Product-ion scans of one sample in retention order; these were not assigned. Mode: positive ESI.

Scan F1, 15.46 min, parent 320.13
strong (>30%): 120.32 166.03
medium (5-30%): 81.63 95.53 103.43 121.32 149.10 167.03
weak (<5%): 71.74

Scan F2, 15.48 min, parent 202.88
strong (>30%): 184.93 202.88
medium (5-30%): 78.64 83.57 85.49 95.49 102.42 102.43 104.39 116.32 116.33 128.23 130.24 139.06 155.07 157.07 173.01 180.93 185.94
weak (<5%): 188.79

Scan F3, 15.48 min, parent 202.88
strong (>30%): 184.93 202.88
medium (5-30%): 51.85 54.83 77.64 85.49 105.40 107.37 129.23 130.23 133.25 139.10 155.07 162.09 163.00 185.93
weak (<5%): 131.21 158.05

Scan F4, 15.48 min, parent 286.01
strong (>30%): 159.05 171.99 185.91 286.01
medium (5-30%): 83.49 92.53 105.39 130.23 144.12 145.12 146.12 156.95 160.05 167.09 169.99 172.99 174.97 185.95 186.91 210.92 228.89 285.97

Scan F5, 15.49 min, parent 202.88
strong (>30%): 184.93 202.88
medium (5-30%): 56.81 78.64 85.49 92.52 93.51 129.22 144.12 167.01 174.00 185.93
weak (<5%): 77.64 89.53 90.52 128.23 130.23 140.15

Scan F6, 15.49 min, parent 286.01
strong (>30%): 159.05 171.99 286.01
medium (5-30%): 68.69 82.62 83.50 86.62 86.63 91.46 104.43 120.28 130.23 131.23 144.12 145.12 146.12 163.96 172.99 185.92 185.95 186.91 285.97

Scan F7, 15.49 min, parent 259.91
strong (>30%): 146.12 147.12 259.91
medium (5-30%): 72.73 84.58 93.52 105.41 110.39 111.19 111.30 118.32 119.19 119.32 130.23 130.24 133.21 173.97 174.97 175.75 260.00

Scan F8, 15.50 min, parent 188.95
strong (>30%): 171.02 188.95
medium (5-30%): 77.64 106.42 115.34 117.32 118.32 125.30 130.23 154.08 169.01 173.00
weak (<5%): 82.63 91.53 104.42 107.43 116.32 117.34 123.28 128.24 144.15 188.92

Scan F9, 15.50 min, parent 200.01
strong (>30%): 88.58 200.01
medium (5-30%): 46.89 57.84 60.79 81.64 83.63 86.62 93.54 102.48 103.43 111.39 128.23 129.13 129.23 144.22 154.08 160.02 171.01

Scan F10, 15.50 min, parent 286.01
strong (>30%): 159.05 172.00 286.01
medium (5-30%): 68.69 95.53 130.23 158.05 160.05 172.99 185.91 227.89 285.97
weak (<5%): 81.51 82.61 86.62 97.49 107.43 143.16 145.12 155.62 169.02 222.67

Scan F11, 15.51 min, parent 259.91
strong (>30%): 259.91
medium (5-30%): 83.60 92.53 99.38 105.40 110.39 118.32 130.23 131.23 132.24 144.15 146.12 147.11 148.12 163.02 174.97 187.92 200.79 201.89 213.89 217.41

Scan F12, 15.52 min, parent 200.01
strong (>30%): 200.01
medium (5-30%): 57.84 71.74 88.58 97.53 102.47 116.38
weak (<5%): 72.69 74.69 81.63 83.63 111.39 114.42 117.24 120.32 130.29 145.11 153.03 159.95 160.59 172.03 172.98

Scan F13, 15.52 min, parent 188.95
strong (>30%): 171.01 188.95
medium (5-30%): 51.84 55.85 78.64 89.53 91.53 104.42 106.42 116.32 117.32 118.32 128.33 130.23 131.22 132.22 142.15 143.15 145.14 154.08 156.07 168.01

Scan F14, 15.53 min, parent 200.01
strong (>30%): 200.01
medium (5-30%): 57.84 74.69 88.58 102.48
weak (<5%): 67.74 69.74 71.74 73.69 86.62 89.58 93.53 97.49 100.47 116.38 129.22 130.29 159.14 199.91 200.05

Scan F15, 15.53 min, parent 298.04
strong (>30%): 171.99 298.04
medium (5-30%): 55.84 67.71 89.04 120.29 128.24 130.23 145.12 158.05 159.05 163.04 172.99 211.88 264.77 298.17
weak (<5%): 91.45 92.52 92.53 155.07 160.05 162.02

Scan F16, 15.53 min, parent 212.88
strong (>30%): 169.01 212.88
medium (5-30%): 77.60 81.60 93.52 93.53 107.43 127.16 142.15 144.15 170.01 171.02 171.47 195.00 197.90 198.90 212.80
weak (<5%): 213.00

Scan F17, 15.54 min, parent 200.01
strong (>30%): 200.01
medium (5-30%): 57.84 74.69 88.58 102.47 116.38
weak (<5%): 55.85 57.74 69.74 71.71 71.74 72.73 83.60 95.53 97.53 98.52 118.20 151.18 158.15 159.08 171.06 199.92

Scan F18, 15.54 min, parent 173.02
strong (>30%): 173.02
medium (5-30%): 67.74 68.73 91.53 117.33 131.22 132.08 144.14 171.02
weak (<5%): 72.73 90.43 91.47 109.43 128.23 133.20 144.15 156.07

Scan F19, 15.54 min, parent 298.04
strong (>30%): 159.05 171.99 298.04
medium (5-30%): 57.85 91.53 130.23 144.12 145.12 160.05 173.00 185.95 198.90 298.17
weak (<5%): 131.23 158.05

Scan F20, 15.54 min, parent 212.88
strong (>30%): 169.01 170.01 212.88
medium (5-30%): 118.32 144.15 152.01 155.07 157.10 197.90
weak (<5%): 142.14

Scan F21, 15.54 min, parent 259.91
strong (>30%): 146.12 259.91
medium (5-30%): 83.49 91.53 93.53 96.48 111.39 112.42 130.23 131.23 133.05 133.20 133.23 139.16 149.18 162.02 172.00 174.97 186.44 187.92 199.92 209.70

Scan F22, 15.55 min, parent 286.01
strong (>30%): 159.05 286.01
medium (5-30%): 130.23 172.00 285.97
weak (<5%): 68.69 90.53 92.53 120.29 120.30 146.12 158.05 160.05 172.99 174.97

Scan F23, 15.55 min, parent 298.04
strong (>30%): 159.05 171.99 298.04
medium (5-30%): 57.84 172.99

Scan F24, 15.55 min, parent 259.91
strong (>30%): 174.97 259.91
medium (5-30%): 70.73 93.52 107.40 130.24 139.16 142.15 146.12 147.12 187.92 200.01 206.91
weak (<5%): 147.06

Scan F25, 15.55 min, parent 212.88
strong (>30%): 169.01 170.01 197.90 212.88
medium (5-30%): 85.49 93.52 116.33 137.05 145.15 153.06 155.07 168.88 171.01 180.96 196.93
weak (<5%): 173.01 213.25

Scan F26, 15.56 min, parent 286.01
strong (>30%): 159.05 286.01
medium (5-30%): 130.23 171.99
weak (<5%): 91.45 92.53 117.32 120.29 144.12 145.12 158.05 160.05 185.91

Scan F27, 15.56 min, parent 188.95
strong (>30%): 188.95
medium (5-30%): 51.85 65.74 79.60 90.53 93.53 105.40 115.33 116.32 118.32 127.24 130.23 142.15 143.15 145.99 154.08 169.01 170.01 171.02 172.01
weak (<5%): 92.53 146.10

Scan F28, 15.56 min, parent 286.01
strong (>30%): 159.05 286.01
medium (5-30%): 130.23 160.05 171.99
weak (<5%): 68.69 120.29 158.05 172.99 185.91 285.97

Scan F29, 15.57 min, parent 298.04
strong (>30%): 171.99 298.04
medium (5-30%): 145.12 159.05 172.99
weak (<5%): 105.39 130.23 131.23 158.05 185.95

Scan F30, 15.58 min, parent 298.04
strong (>30%): 171.99 298.04
medium (5-30%): 130.23 159.05 172.99
weak (<5%): 120.29 144.12 145.12 158.05 160.05

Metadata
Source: Pseudomonas aeruginosa
MS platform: timsTOF Pro
Material: bacterial cell pellet
Time: grown to OD600 about 2
Extract: methanol
Method: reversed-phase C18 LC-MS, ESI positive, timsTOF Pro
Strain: isolate MHH16050
Medium: LB medium
Data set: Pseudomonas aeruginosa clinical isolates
